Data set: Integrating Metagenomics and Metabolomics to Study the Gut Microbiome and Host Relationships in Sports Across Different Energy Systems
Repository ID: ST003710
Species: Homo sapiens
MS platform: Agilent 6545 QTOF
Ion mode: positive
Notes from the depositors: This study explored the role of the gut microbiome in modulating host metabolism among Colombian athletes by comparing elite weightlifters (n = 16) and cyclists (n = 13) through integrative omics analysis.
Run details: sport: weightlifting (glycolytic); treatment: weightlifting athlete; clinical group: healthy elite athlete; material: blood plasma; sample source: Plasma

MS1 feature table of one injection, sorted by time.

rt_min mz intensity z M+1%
14.22 748.575 1.1e3 - -
14.23 614.485 5.3e3 1 49
14.23 309.203 1.5e3 - -
14.23 740.560 1.4e3 - -
14.23 799.602 1.3e3 - -
14.23 390.277 1.2e3 - -
14.23 776.570 1.1e3 - -
14.25 400.249 4.5e3 - -
14.25 549.411 2.1e3 - -
14.25 205.123 1.7e3 - -
14.25 185.081 1.5e3 - -
14.27 100.957 6.4e3 - -
14.27 557.381 3.1e3 - -
14.27 314.270 2.6e3 - -
14.27 747.604 2.4e3 - -
14.27 485.355 2.2e3 - -
14.27 530.367 2.1e3 - -
14.27 864.487 1.9e3 - -
14.27 72.937 1.8e3 - -
14.27 163.075 1.4e3 - -
14.27 71.940 1.3e3 - -
14.28 570.458 6.1e3 1 29
14.28 798.598 2.8e3 - -
14.28 279.094 2.1e3 - -
14.28 114.092 2.0e3 - -
14.28 433.368 1.9e3 - -
14.28 132.102 1.8e3 - -
14.28 272.223 1.4e3 - -
14.28 872.538 1.3e3 - -
14.28 235.206 1.3e3 - -
14.28 486.323 1.3e3 - -
14.30 281.248 5.3e3 - -
14.30 403.358 4.3e3 - -
14.30 509.381 4.2e3 - -
14.30 479.371 4.0e3 - -
14.30 326.306 3.5e3 - -
14.30 862.505 2.4e3 - -
14.30 848.594 2.1e3 - -
14.30 423.348 1.5e3 - -
14.30 767.614 1.3e3 - -
14.30 299.259 1.2e3 - -
14.30 887.515 1.1e3 - -
14.32 387.312 5.1e3 - -
14.32 283.264 2.3e3 - -
14.32 313.273 2.1e3 - -
14.32 84.946 2.0e3 - -
14.32 858.495 1.8e3 - -
14.32 475.378 1.6e3 - -
14.32 550.413 1.3e3 - -
14.32 556.444 1.3e3 - -
14.32 393.321 1.2e3 - -
14.33 526.432 5.0e3 1 38
14.33 591.459 1.3e3 - -
14.35 905.482 5.0e3 - -
14.35 728.586 2.8e3 - -
14.35 569.432 2.4e3 - -
14.35 921.457 2.0e3 - -
14.35 298.365 1.9e3 - -
14.35 75.954 1.1e3 - -
14.37 475.340 4.8e3 - -
14.37 482.406 4.3e3 - -
14.37 435.348 3.1e3 - -
14.37 450.318 3.1e3 - -
14.37 562.423 3.0e3 1 38
14.37 718.574 2.4e3 - -
14.37 428.338 2.3e3 - -
14.37 579.499 1.9e3 - -
14.37 230.248 1.5e3 - -
14.37 429.339 1.4e3 - -
14.37 486.347 1.3e3 - -
14.37 716.555 1.2e3 - -
14.37 534.384 1.2e3 - -
14.38 678.506 2.8e3 - -
14.38 555.366 2.1e3 - -
14.38 587.513 1.9e3 - -
14.38 363.311 1.8e3 - -
14.38 417.336 1.4e3 - -
14.38 349.296 1.4e3 - -
14.38 791.624 1.2e3 - -
14.40 568.429 4.6e3 - -
14.40 337.202 3.8e3 - -
14.40 461.325 2.5e3 - -
14.40 195.122 2.5e3 - -
14.40 277.217 2.5e3 - -
14.40 438.380 2.4e3 - -
14.40 812.551 2.2e3 1 52
14.40 548.524 2.1e3 - -
14.40 239.150 1.7e3 - -
14.40 832.636 1.5e3 - -
14.40 573.448 1.3e3 - -
14.40 722.549 1.2e3 - -
14.42 807.631 2.3e3 - -
14.42 295.227 1.6e3 - -
14.42 543.429 1.2e3 - -
14.43 449.363 4.3e3 - -
14.43 431.353 3.6e3 - -
14.43 798.628 2.6e3 1 54
14.43 798.656 2.0e3 - -
14.43 468.384 2.0e3 - -
14.43 568.476 1.9e3 - -
14.43 896.453 1.9e3 1 60
14.43 793.554 1.9e3 - -
14.43 575.466 1.2e3 - -
14.43 748.537 1.2e3 - -
14.45 420.215 7.5e3 - -
14.45 467.373 6.3e3 - -
14.45 121.028 3.1e3 - -
14.45 473.362 2.1e3 - -
14.45 513.356 2.0e3 - -
14.45 922.462 1.5e3 - -
14.45 947.473 1.4e3 1 73
14.45 850.551 1.3e3 - -
14.45 858.592 1.3e3 - -
14.47 547.521 5.5e3 - -
14.47 59.931 2.3e3 - -
14.47 755.598 2.2e3 - -
14.47 577.483 1.4e3 - -
14.48 904.478 7.5e3 - -
14.48 889.529 2.6e3 - -
14.48 776.573 1.4e3 - -
14.48 141.113 1.4e3 - -
14.48 925.483 1.3e3 - -
14.48 788.719 1.1e3 - -
14.50 716.518 5.3e3 1 39
14.50 400.416 1.4e3 - -
14.50 811.733 1.3e3 - -
14.50 863.510 1.3e3 - -
14.50 163.076 1.3e3 - -
14.50 719.536 1.2e3 - -
14.52 281.248 5.6e3 - -
14.52 463.341 3.3e3 - -
14.52 781.616 3.1e3 - -
14.53 336.326 7.2e3 - -
14.53 533.382 6.4e3 - -
14.53 478.330 3.7e3 - -
14.53 441.358 2.6e3 - -
14.53 565.411 2.6e3 2 83
14.53 423.348 2.2e3 - -
14.53 413.305 1.9e3 - -
14.53 627.536 1.5e3 - -
14.53 923.496 1.5e3 - -
14.53 570.458 1.4e3 - -
14.53 72.937 1.4e3 - -
14.53 304.321 1.3e3 - -
14.53 132.102 1.3e3 - -
14.55 493.351 3.6e3 - -
14.55 390.314 2.7e3 - -
14.55 453.356 2.6e3 - -
14.55 885.501 2.2e3 - -
14.55 907.495 2.2e3 - -
14.55 448.349 1.7e3 - -
14.55 864.495 1.7e3 - -
14.55 383.205 1.6e3 - -
14.55 748.572 1.5e3 - -
14.56 672.491 5.8e3 1 45
14.56 479.372 2.5e3 - -
14.56 684.564 2.3e3 - -
14.56 751.564 2.2e3 - -
14.56 471.370 1.8e3 - -
14.56 878.478 1.4e3 - -
14.58 507.272 3.6e3 - -
14.58 552.404 3.5e3 1 35
14.58 521.384 2.2e3 - -
14.58 478.354 1.5e3 - -
14.58 607.447 1.5e3 - -
14.58 702.534 1.3e3 - -
14.58 587.454 1.3e3 - -
14.58 911.515 1.2e3 - -
14.60 507.367 5.8e3 - -
14.60 543.398 2.8e3 - -
14.60 102.954 1.9e3 - -
14.60 522.424 1.8e3 - -
14.60 421.330 1.7e3 - -
14.60 376.320 1.6e3 - -
14.60 485.357 1.5e3 - -
14.60 902.480 1.5e3 - -
14.60 775.472 1.4e3 - -
14.60 589.444 1.3e3 - -
14.60 887.513 1.3e3 - -
14.60 771.518 1.2e3 - -
14.60 764.607 1.1e3 - -
14.61 391.357 2.5e3 - -
14.61 505.351 2.4e3 - -
14.61 417.336 2.1e3 - -
14.61 337.330 2.1e3 - -
14.61 412.296 2.0e3 - -
14.61 815.632 1.8e3 - -
14.61 816.633 1.7e3 - -
14.61 866.500 1.4e3 - -
14.61 898.466 1.1e3 - -
14.63 57.935 3.6e3 - -
14.63 577.408 2.2e3 - -
14.63 773.651 1.9e3 - -
14.63 277.217 1.9e3 - -
14.63 374.303 1.8e3 - -
14.63 389.341 1.8e3 - -
14.63 799.604 1.8e3 - -
14.63 628.516 1.7e3 - -
14.63 899.494 1.2e3 - -
14.65 628.465 7.1e3 1 43
14.65 797.452 4.7e3 - -
14.65 689.559 1.7e3 - -
14.65 946.469 1.6e3 - -
14.66 135.044 6.4e3 - -
14.66 161.097 5.1e3 - -
14.66 924.486 1.9e3 - -
14.66 748.580 1.9e3 - -
14.66 499.372 1.8e3 - -
14.66 158.154 1.4e3 - -
14.66 141.114 1.4e3 - -
14.66 830.692 1.3e3 - -
14.66 230.248 1.3e3 - -
14.68 492.377 1.7e3 - -
14.68 295.227 1.5e3 - -
14.68 855.583 1.2e3 - -
14.70 479.334 2.3e3 - -
14.70 184.087 2.2e3 - -
14.70 185.079 2.1e3 - -
14.70 771.509 1.5e3 - -
14.70 680.485 1.1e3 - -
14.70 631.476 1.1e3 - -
14.71 121.040 2.3e3 - -
14.71 785.713 2.2e3 - -
14.71 835.662 2.0e3 - -
14.71 774.654 1.5e3 - -
14.71 816.697 1.5e3 - -
14.73 820.585 4.4e3 - -
14.73 764.596 1.7e3 - -
14.73 479.372 1.5e3 - -
14.73 840.640 1.2e3 - -
14.73 768.692 1.1e3 - -
14.75 619.485 5.4e3 - -
14.75 798.631 3.1e3 - -
14.75 822.597 2.1e3 - -
14.75 788.350 1.8e3 - -
14.75 826.551 1.8e3 - -
14.75 878.466 1.7e3 - -
14.75 256.264 1.6e3 - -
14.75 433.368 1.6e3 - -
14.75 886.523 1.4e3 - -
14.75 791.619 1.2e3 - -
14.76 823.535 2.8e3 - -
14.76 726.558 2.0e3 - -
14.76 264.269 1.6e3 - -
14.76 934.520 1.3e3 - -
14.76 865.529 1.3e3 - -
14.78 797.590 5.6e3 - -
14.78 503.410 5.4e3 - -
14.78 543.402 3.0e3 - -
14.78 815.623 1.6e3 - -
14.78 468.387 1.5e3 - -
14.78 754.657 1.4e3 - -
14.78 718.599 1.2e3 - -
14.80 540.412 7.9e3 1 44
14.80 310.311 7.4e3 1 32
14.80 640.537 3.1e3 1 55
14.80 378.298 2.1e3 - -
14.80 755.606 2.1e3 - -
14.80 353.266 1.9e3 - -
14.80 118.967 1.8e3 - -
14.80 420.319 1.8e3 - -
14.81 239.238 6.0e3 - -
14.81 257.248 5.2e3 - -
14.81 429.373 4.5e3 - -
14.81 465.218 4.0e3 - -
14.81 445.368 2.1e3 - -
14.81 575.390 1.8e3 - -
14.81 778.576 1.8e3 - -
14.81 121.072 1.7e3 - -
14.81 485.358 1.7e3 - -
14.81 421.369 1.7e3 - -
14.81 579.423 1.6e3 - -
14.81 473.361 1.5e3 - -
14.81 829.555 1.4e3 - -
14.83 798.601 4.0e3 - -
14.83 713.501 2.7e3 - -
14.83 71.086 2.3e3 - -
14.83 459.347 1.9e3 - -
14.83 98.972 1.8e3 - -
14.83 59.931 1.4e3 - -
14.83 751.573 1.3e3 - -
14.85 379.227 7.1e3 - -
14.85 848.647 1.9e3 - -
14.85 376.320 1.6e3 - -
14.85 503.376 1.5e3 - -
14.85 757.671 1.4e3 - -
14.86 444.348 2.6e3 - -
14.86 931.496 2.6e3 - -
14.86 487.399 2.1e3 - -
14.86 338.377 2.0e3 - -
14.86 236.237 1.9e3 - -
14.86 864.488 1.9e3 - -
14.86 499.377 1.8e3 - -
14.86 777.472 1.6e3 - -
14.86 304.319 1.6e3 - -
14.86 563.429 1.5e3 - -
14.86 102.091 1.5e3 - -
14.86 102.955 1.4e3 - -
14.88 250.086 6.1e3 - -
14.88 798.454 3.0e3 - -
14.88 890.505 1.9e3 - -
14.88 501.395 1.9e3 - -
14.88 153.128 1.2e3 - -
14.89 414.431 4.4e3 - -
14.89 265.253 4.3e3 - -
14.89 119.086 3.9e3 - -
14.89 247.243 2.6e3 - -
14.89 574.387 2.3e3 - -
14.89 369.465 2.2e3 - -
14.89 114.092 2.2e3 - -
14.89 793.551 1.8e3 - -
14.89 521.385 1.6e3 - -
14.89 505.349 1.5e3 - -
14.91 536.468 4.6e3 - -
14.91 767.537 2.5e3 - -
14.91 764.603 2.1e3 - -
14.91 340.394 1.6e3 - -
14.91 437.363 1.6e3 - -
14.91 911.518 1.5e3 - -
14.91 448.349 1.4e3 - -
14.93 678.553 3.2e3 - -
14.93 813.546 1.5e3 - -
14.93 93.956 1.4e3 - -
14.93 679.513 1.3e3 - -
14.94 481.351 3.7e3 - -
14.94 270.280 2.4e3 - -
14.94 473.361 2.1e3 - -
14.94 726.543 1.9e3 - -
14.94 520.436 1.8e3 - -
14.94 896.455 1.7e3 - -
14.94 748.527 1.7e3 - -
14.94 791.610 1.6e3 - -
14.94 800.544 1.5e3 - -
14.94 470.421 1.3e3 - -
14.96 305.247 4.6e3 - -
14.96 820.619 4.6e3 - -
14.96 930.493 4.4e3 - -
14.96 820.585 3.9e3 - -
14.96 699.533 2.5e3 - -
14.96 835.653 2.3e3 - -
14.96 748.611 2.1e3 - -
14.96 697.577 2.0e3 - -
14.96 853.553 1.4e3 - -
14.98 559.398 4.2e3 - -
14.98 717.556 2.1e3 - -
14.98 933.508 1.9e3 - -
14.98 513.355 1.6e3 - -
14.98 789.560 1.6e3 - -
14.98 800.536 1.5e3 - -
14.98 872.552 1.3e3 - -
14.98 816.703 1.2e3 - -
14.99 820.605 4.6e3 - -
14.99 888.522 2.3e3 - -
14.99 62.929 1.8e3 - -
14.99 854.463 1.7e3 - -
14.99 823.606 1.4e3 - -
14.99 948.483 1.4e3 - -
14.99 777.582 1.3e3 - -
14.99 865.528 1.3e3 - -
14.99 878.469 1.3e3 - -
15.01 596.510 3.2e3 - -
15.01 890.524 1.7e3 - -
15.01 847.598 1.3e3 - -
15.01 830.694 1.3e3 - -
15.03 645.498 4.3e3 1 52
15.03 807.630 3.5e3 - -
15.03 910.513 3.3e3 - -
15.03 102.092 1.9e3 - -
15.03 866.497 1.8e3 - -
15.04 672.528 3.3e3 - -
15.04 501.394 2.7e3 - -
15.06 531.368 4.7e3 - -
15.06 775.570 4.0e3 - -
15.06 339.272 2.4e3 - -
15.06 363.311 2.3e3 - -
15.06 417.336 1.9e3 - -
15.06 291.232 1.3e3 - -
15.08 489.356 7.7e3 - -
15.08 81.070 7.6e3 - -
15.08 71.086 7.6e3 - -
15.08 97.101 6.5e3 - -
15.08 83.086 6.4e3 - -
15.08 491.371 5.8e3 1 39
15.08 221.227 5.6e3 - -
15.08 475.340 5.3e3 - -
15.08 690.534 5.2e3 - -
15.08 433.210 4.3e3 - -
15.08 493.389 4.3e3 - -
15.08 85.101 4.1e3 - -
15.08 111.117 3.8e3 - -
15.08 541.388 3.8e3 - -
15.08 487.340 3.6e3 1 44
15.08 485.325 3.6e3 - -
15.08 507.273 3.5e3 - -
15.08 517.389 3.3e3 - -
15.08 407.335 3.1e3 - -
15.08 277.217 3.0e3 - -
15.08 125.133 2.6e3 - -
15.08 535.136 2.5e3 - -
15.08 557.382 2.4e3 - -
